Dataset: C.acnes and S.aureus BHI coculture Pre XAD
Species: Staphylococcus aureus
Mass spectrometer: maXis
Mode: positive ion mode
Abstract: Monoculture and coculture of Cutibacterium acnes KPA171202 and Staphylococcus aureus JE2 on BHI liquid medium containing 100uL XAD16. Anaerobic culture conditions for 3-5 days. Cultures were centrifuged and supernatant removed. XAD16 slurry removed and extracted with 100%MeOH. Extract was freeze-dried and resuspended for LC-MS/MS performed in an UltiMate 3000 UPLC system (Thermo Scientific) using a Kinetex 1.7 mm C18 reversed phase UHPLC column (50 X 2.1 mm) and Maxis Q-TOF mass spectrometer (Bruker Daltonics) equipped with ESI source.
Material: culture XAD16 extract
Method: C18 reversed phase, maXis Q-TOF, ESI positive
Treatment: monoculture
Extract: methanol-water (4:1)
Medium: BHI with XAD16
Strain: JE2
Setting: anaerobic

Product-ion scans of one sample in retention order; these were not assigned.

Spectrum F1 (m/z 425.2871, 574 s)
148.101 [1]
165.127 [1]
166.057 [1]
170.098 [1]
173.032 [1]
182.158 [1]
185.074 [2]
187.104 [1]
211.157 [1]
213.148 [2]
223.109 [1]
224.131 [1]
229.012 [2]
232.998 [1]
235.106 [1]
248.135 [1]
250.993 [1]
270.070 [1]
302.144 [1]
324.329 [11]
325.326 [2]
333.137 [2]
363.175 [1]
365.201 [1]
377.062 [1]
379.217 [2]
383.248 [2]
422.220 [1]
423.263 [1]
425.286 [100]

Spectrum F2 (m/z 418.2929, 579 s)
95.084 [6]
110.988 [4]
112.080 [5]
129.100 [4]
136.972 [4]
152.151 [4]
158.975 [6]
166.089 [6]
171.135 [8]
174.976 [11]
178.091 [8]
183.016 [6]
237.149 [4]
258.137 [5]
259.107 [5]
291.169 [10]
292.186 [5]
306.173 [23]
327.162 [4]
336.235 [8]
375.324 [5]
381.283 [19]
416.417 [4]
418.294 [100]

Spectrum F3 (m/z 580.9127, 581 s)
117.092 [24]
157.099 [22]
175.135 [54]
177.135 [12]
233.179 [37]
244.129 [12]
251.184 [12]
255.154 [17]
273.190 [12]
282.276 [15]
291.213 [17]
307.206 [10]
313.197 [39]
314.201 [9]
325.220 [29]
335.208 [11]
351.245 [14]
352.131 [10]
361.023 [9]
367.224 [14]
371.236 [18]
389.254 [100]
421.252 [12]
445.267 [12]
445.302 [10]
447.290 [85]
487.326 [10]
503.317 [23]
505.338 [28]
506.328 [23]
521.397 [22]
561.351 [19]
563.382 [44]
564.374 [20]
579.286 [14]
579.344 [14]

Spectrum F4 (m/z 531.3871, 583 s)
120.101 [4]
121.071 [4]
124.079 [4]
125.087 [4]
129.104 [4]
149.060 [7]
152.092 [4]
165.088 [8]
166.024 [5]
173.138 [4]
177.086 [7]
193.050 [8]
212.111 [4]
213.077 [6]
223.134 [4]
229.053 [5]
244.096 [4]
257.125 [4]
311.269 [4]
325.230 [4]
376.127 [4]
411.174 [6]
432.170 [4]
462.276 [4]
489.267 [7]
531.385 [100]

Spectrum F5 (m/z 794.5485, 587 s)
132.102 [34]
439.204 [10]
495.268 [86]
496.270 [31]
497.263 [7]
551.328 [78]
552.331 [29]
553.340 [9]
607.390 [100]
608.395 [47]
609.395 [12]
663.455 [55]
664.455 [24]
665.472 [7]

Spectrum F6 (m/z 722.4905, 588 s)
439.206 [15]
495.266 [86]
496.271 [26]
497.266 [4]
551.330 [81]
552.334 [24]
553.333 [9]
607.390 [59]
608.395 [29]
663.454 [34]
664.461 [13]
685.436 [100]
686.435 [6]

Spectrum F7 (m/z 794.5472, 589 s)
132.103 [20]
439.202 [9]
495.266 [73]
496.267 [24]
497.272 [4]
551.327 [100]
552.331 [36]
607.390 [90]
608.393 [38]
609.393 [8]
663.454 [70]
664.456 [28]
665.455 [5]

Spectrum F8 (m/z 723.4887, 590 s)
439.205 [8]
495.266 [49]
496.271 [17]
551.329 [48]
552.332 [16]
607.391 [37]
608.393 [17]
663.455 [19]
664.456 [8]
685.435 [100]
686.438 [25]

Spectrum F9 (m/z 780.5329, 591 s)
100.081 [4]
116.069 [9]
118.087 [16]
439.206 [9]
440.206 [8]
495.268 [65]
496.270 [28]
497.290 [4]
551.329 [95]
552.331 [28]
553.339 [9]
607.392 [100]
608.393 [38]
609.397 [6]
663.455 [63]
664.457 [30]
665.466 [5]

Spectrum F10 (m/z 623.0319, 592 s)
289.945 [5]
290.927 [4]
331.955 [12]
351.959 [9]
373.966 [4]
393.969 [17]
413.976 [13]
415.971 [12]
455.988 [21]
457.985 [4]
475.992 [23]
477.991 [36]
540.006 [96]
541.008 [10]
558.016 [32]
623.031 [100]

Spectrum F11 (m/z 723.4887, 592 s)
439.202 [10]
495.265 [53]
496.267 [17]
551.326 [58]
552.331 [22]
553.336 [4]
607.388 [42]
608.392 [17]
663.451 [22]
664.455 [10]
685.433 [100]
686.436 [27]

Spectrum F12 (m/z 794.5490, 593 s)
132.102 [12]
439.204 [8]
495.265 [75]
496.272 [20]
551.328 [93]
552.329 [39]
553.334 [6]
607.389 [100]
608.393 [34]
609.394 [7]
663.450 [61]
664.455 [26]
665.459 [7]

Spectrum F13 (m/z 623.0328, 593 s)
287.946 [4]
289.943 [7]
291.939 [4]
331.953 [10]
351.959 [7]
353.955 [5]
393.970 [20]
413.975 [13]
415.971 [14]
455.987 [17]
457.983 [6]
475.993 [21]
477.990 [38]
540.006 [100]
541.012 [11]
558.017 [31]
623.032 [89]

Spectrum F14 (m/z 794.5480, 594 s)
132.101 [15]
439.204 [9]
495.266 [75]
496.269 [26]
497.269 [4]
551.328 [100]
552.333 [33]
553.337 [6]
607.390 [95]
608.392 [37]
609.396 [10]
663.453 [64]
664.457 [30]
665.463 [9]

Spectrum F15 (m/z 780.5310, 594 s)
116.071 [6]
118.086 [12]
439.203 [8]
495.266 [78]
496.266 [22]
497.268 [5]
551.328 [100]
552.330 [35]
553.333 [7]
607.389 [89]
608.395 [34]
609.394 [7]
663.456 [55]
664.459 [24]

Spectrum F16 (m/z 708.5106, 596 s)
244.127 [26]
366.207 [6]
439.200 [14]
440.215 [7]
495.265 [100]
496.267 [32]
551.328 [94]
552.330 [42]
553.327 [15]
607.392 [72]
608.396 [32]
609.403 [8]
663.454 [34]
664.453 [24]
665.454 [6]
706.511 [6]

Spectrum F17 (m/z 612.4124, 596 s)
115.960 [5]
117.092 [21]
138.101 [5]
142.099 [5]
157.106 [5]
175.135 [19]
177.115 [5]
186.122 [8]
208.119 [6]
215.138 [7]
233.175 [11]
236.156 [7]
263.141 [5]
291.216 [9]
308.155 [9]
312.189 [5]
313.197 [9]
331.209 [12]
351.032 [5]
357.195 [5]
371.240 [6]
389.249 [44]
390.257 [7]
397.109 [5]
429.275 [10]
445.267 [6]
447.293 [40]
448.298 [22]
487.331 [5]
503.318 [11]
505.341 [15]
563.359 [9]
610.264 [9]
612.414 [100]

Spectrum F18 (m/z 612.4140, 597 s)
115.073 [5]
117.090 [18]
141.105 [6]
157.121 [7]
175.133 [22]
215.165 [7]
233.172 [12]
251.091 [6]
255.162 [12]
262.147 [6]
279.284 [5]
291.224 [6]
308.148 [14]
313.033 [6]
313.194 [12]
326.154 [4]
331.201 [12]
387.237 [5]
389.251 [35]
390.258 [6]
411.271 [4]
429.283 [5]
445.268 [11]
446.278 [4]
447.292 [36]
448.297 [9]
476.316 [5]
487.324 [8]
503.325 [8]
505.336 [28]
506.340 [10]
507.339 [5]
561.363 [7]
563.372 [21]
564.374 [14]
612.413 [100]

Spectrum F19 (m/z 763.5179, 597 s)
98.070 [7]
101.070 [100]
102.073 [5]
102.094 [30]
103.124 [5]
495.268 [14]
551.322 [15]
552.332 [10]
607.384 [13]
663.455 [16]
664.460 [5]

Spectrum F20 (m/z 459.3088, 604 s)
118.088 [2]
457.351 [58]
459.307 [100]

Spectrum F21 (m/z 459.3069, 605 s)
457.350 [78]
459.307 [100]

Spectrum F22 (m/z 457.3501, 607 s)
95.049 [2]
114.092 [1]
126.131 [2]
155.074 [2]
156.081 [1]
181.135 [1]
189.162 [2]
195.077 [2]
209.170 [2]
219.132 [2]
239.134 [2]
455.272 [2]
457.350 [100]

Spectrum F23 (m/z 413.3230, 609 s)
114.092 [3]
119.086 [11]
125.101 [3]
126.095 [3]
132.100 [3]
149.022 [3]
166.086 [3]
181.046 [3]
221.052 [3]
221.195 [3]
297.233 [3]
320.229 [3]
413.323 [100]

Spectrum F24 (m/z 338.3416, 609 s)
100.078 [4]
107.085 [6]
110.096 [8]
137.138 [5]
150.092 [5]
183.107 [4]
224.128 [100]
225.132 [15]
235.123 [4]
248.162 [5]
258.149 [5]
291.153 [5]
291.234 [4]
294.162 [4]
296.328 [5]
308.011 [4]
311.243 [5]
336.255 [56]

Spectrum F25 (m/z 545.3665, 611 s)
119.079 [6]
123.119 [12]
128.074 [6]
132.103 [10]
157.123 [18]
158.124 [9]
183.068 [13]
184.070 [7]
216.172 [7]
218.104 [6]
245.098 [9]
281.144 [6]
281.290 [7]
295.189 [9]
320.116 [6]
329.142 [6]
340.127 [6]
370.266 [7]
429.278 [18]
443.791 [8]
462.231 [6]
483.394 [7]
487.276 [6]
487.334 [11]
487.379 [6]
507.358 [6]
543.207 [7]
543.340 [7]
543.390 [14]
543.467 [7]
543.516 [6]
545.365 [100]

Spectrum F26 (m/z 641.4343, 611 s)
115.077 [9]
117.091 [16]
175.133 [43]
177.113 [9]
186.127 [10]
207.103 [6]
215.142 [6]
233.172 [15]
234.149 [15]
234.180 [9]
255.158 [14]
260.136 [7]
278.138 [12]
280.154 [24]
281.159 [10]
283.263 [21]
291.211 [8]
299.299 [6]
313.194 [11]
325.160 [7]
331.205 [14]
371.245 [18]
372.243 [8]
387.235 [11]
389.249 [21]
390.248 [14]
447.291 [40]
448.293 [8]
477.317 [15]
505.330 [28]
506.343 [10]
563.380 [11]
564.387 [7]
621.414 [18]
639.427 [15]
641.431 [100]

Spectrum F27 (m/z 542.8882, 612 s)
116.078 [24]
132.103 [14]
157.123 [100]
165.057 [10]
215.160 [19]
217.094 [11]
234.195 [9]
235.156 [10]
241.126 [16]
256.265 [22]
258.138 [21]
285.245 [9]
295.185 [15]
299.257 [18]
311.296 [20]
345.197 [11]
351.286 [9]
353.225 [16]
370.263 [12]
371.262 [9]
429.288 [12]
468.292 [9]
482.385 [30]
486.302 [9]
487.285 [12]
489.332 [9]
540.406 [13]
540.540 [14]

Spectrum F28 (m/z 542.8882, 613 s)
115.077 [34]
117.090 [18]
132.101 [15]
147.111 [12]
157.123 [100]
158.130 [17]
175.130 [27]
177.086 [32]
183.067 [13]
215.166 [38]
222.115 [13]
233.172 [19]
240.123 [17]
256.264 [21]
258.132 [28]
299.267 [20]
311.299 [19]
353.226 [14]
370.256 [23]
371.243 [25]
389.256 [12]
429.279 [16]
447.291 [22]
482.383 [57]
483.391 [16]
487.319 [13]
540.537 [40]
541.361 [18]

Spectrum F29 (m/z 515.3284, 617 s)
197.033 [8]
215.044 [8]
271.111 [4]
291.079 [43]
292.081 [7]
347.140 [73]
348.143 [7]
349.147 [4]
403.206 [100]
404.206 [19]
459.266 [23]

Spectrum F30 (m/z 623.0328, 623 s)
269.936 [5]
289.944 [8]
290.927 [6]
331.951 [8]
351.959 [7]
353.956 [5]
393.970 [22]
413.978 [12]
415.973 [14]
455.986 [17]
457.983 [7]
475.993 [22]
477.989 [35]
478.980 [5]
540.006 [98]
541.007 [11]
558.015 [29]
623.032 [100]

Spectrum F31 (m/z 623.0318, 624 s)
289.944 [6]
290.927 [4]
291.938 [6]
331.952 [12]
333.947 [5]
351.958 [7]
373.963 [5]
393.971 [23]
395.968 [4]
413.975 [14]
415.971 [15]
455.987 [17]
457.981 [5]
475.993 [21]
477.989 [39]
478.986 [4]
540.006 [96]
541.007 [11]
558.016 [31]
623.031 [100]

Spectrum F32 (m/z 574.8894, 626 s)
99.049 [9]
112.045 [6]
115.079 [6]
132.101 [11]
145.115 [6]
157.120 [31]
165.114 [6]
175.130 [6]
191.187 [6]
197.080 [6]
229.052 [13]
241.071 [13]
259.057 [6]
273.206 [7]
277.150 [6]
283.269 [6]
322.135 [8]
353.247 [6]
371.249 [8]
424.137 [7]
425.316 [6]
465.252 [6]
537.470 [6]
556.372 [6]
564.369 [7]
573.030 [7]
574.887 [100]

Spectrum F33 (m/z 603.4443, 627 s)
115.962 [4]
120.082 [5]
137.092 [9]
142.046 [4]
160.971 [4]
163.146 [5]
183.149 [4]
200.180 [6]
251.055 [5]
270.192 [5]
292.307 [4]
299.156 [6]
344.219 [4]
437.323 [4]
503.336 [7]
544.454 [4]
557.501 [10]
585.109 [4]
601.266 [8]
601.429 [5]
601.482 [5]
601.529 [6]
603.443 [100]

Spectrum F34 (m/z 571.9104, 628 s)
95.088 [17]
117.096 [9]
118.086 [32]
132.103 [10]
157.121 [100]
158.126 [10]
181.083 [10]
183.093 [8]
210.051 [8]
228.121 [13]
233.180 [11]
239.056 [9]
241.075 [15]
253.150 [9]
255.158 [9]
257.070 [11]
284.297 [12]
285.296 [10]
295.185 [11]
297.132 [10]
299.301 [11]
312.325 [20]
331.082 [8]
354.145 [12]
371.238 [21]
487.326 [25]
505.337 [9]
568.558 [28]
569.422 [13]
569.571 [23]
570.343 [10]

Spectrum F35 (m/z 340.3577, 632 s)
102.090 [5]
117.075 [4]
130.121 [7]
134.096 [24]
135.119 [4]
163.145 [5]
180.103 [5]
183.103 [5]
197.189 [4]
207.111 [4]
233.233 [6]
243.251 [4]
251.156 [5]
257.137 [5]
266.193 [5]
267.201 [5]
268.201 [6]
285.116 [4]
294.169 [11]
305.012 [4]
311.053 [4]
338.285 [88]
340.358 [100]

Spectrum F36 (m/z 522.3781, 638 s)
132.100 [10]
149.023 [100]
150.027 [15]
167.031 [6]

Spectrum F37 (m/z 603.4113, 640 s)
99.096 [6]
115.077 [15]
116.080 [7]
132.105 [6]
157.123 [26]
158.127 [9]
215.164 [11]
233.173 [7]
237.151 [6]
244.097 [7]
295.188 [6]
296.186 [7]
313.203 [10]
321.000 [6]
323.301 [6]
336.189 [5]
340.095 [6]
361.192 [10]
377.192 [10]
421.254 [9]
429.277 [9]
430.272 [9]
447.295 [6]
475.334 [7]
487.323 [8]
489.313 [14]
503.418 [8]
545.364 [5]
563.370 [6]
601.443 [12]
601.519 [44]
603.403 [100]

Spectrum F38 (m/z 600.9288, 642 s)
115.078 [19]
127.110 [6]
145.067 [6]
157.122 [100]
158.123 [8]
159.138 [7]
170.056 [6]
177.117 [6]
214.079 [7]
215.166 [53]
227.192 [7]
233.179 [8]
264.182 [9]
273.207 [15]
299.314 [11]
353.231 [24]
371.241 [23]
411.272 [11]
415.027 [6]
429.282 [28]
447.289 [11]
469.314 [8]
487.333 [11]
502.347 [8]
527.343 [9]
598.274 [6]
599.363 [6]

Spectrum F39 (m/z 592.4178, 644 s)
113.100 [11]
138.056 [12]
157.123 [37]
181.083 [16]
193.052 [13]
211.063 [35]
213.075 [100]
215.160 [19]
229.061 [11]
233.180 [14]
263.057 [13]
309.328 [26]
310.310 [84]
311.320 [14]
327.340 [57]
330.132 [12]
353.234 [13]
356.991 [13]
371.230 [14]
417.373 [12]
421.260 [12]
429.279 [19]
479.266 [13]
481.280 [35]
482.275 [15]
533.383 [18]
550.979 [12]
590.191 [13]

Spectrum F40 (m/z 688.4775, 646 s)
95.087 [5]
101.060 [6]
177.150 [6]
213.073 [5]
229.157 [6]
244.137 [11]
262.139 [6]
263.132 [6]
272.162 [5]
278.144 [5]
280.158 [9]
290.143 [9]
291.136 [5]
297.154 [5]
308.151 [34]
309.146 [8]
310.155 [7]
323.177 [6]
337.231 [5]
373.205 [5]
404.206 [10]
413.309 [5]
433.265 [5]
448.344 [5]
516.325 [23]
536.363 [5]
572.384 [6]
576.346 [10]
577.357 [7]
628.453 [31]
629.472 [14]
630.463 [5]
632.456 [5]
685.450 [25]
686.447 [28]
688.474 [100]
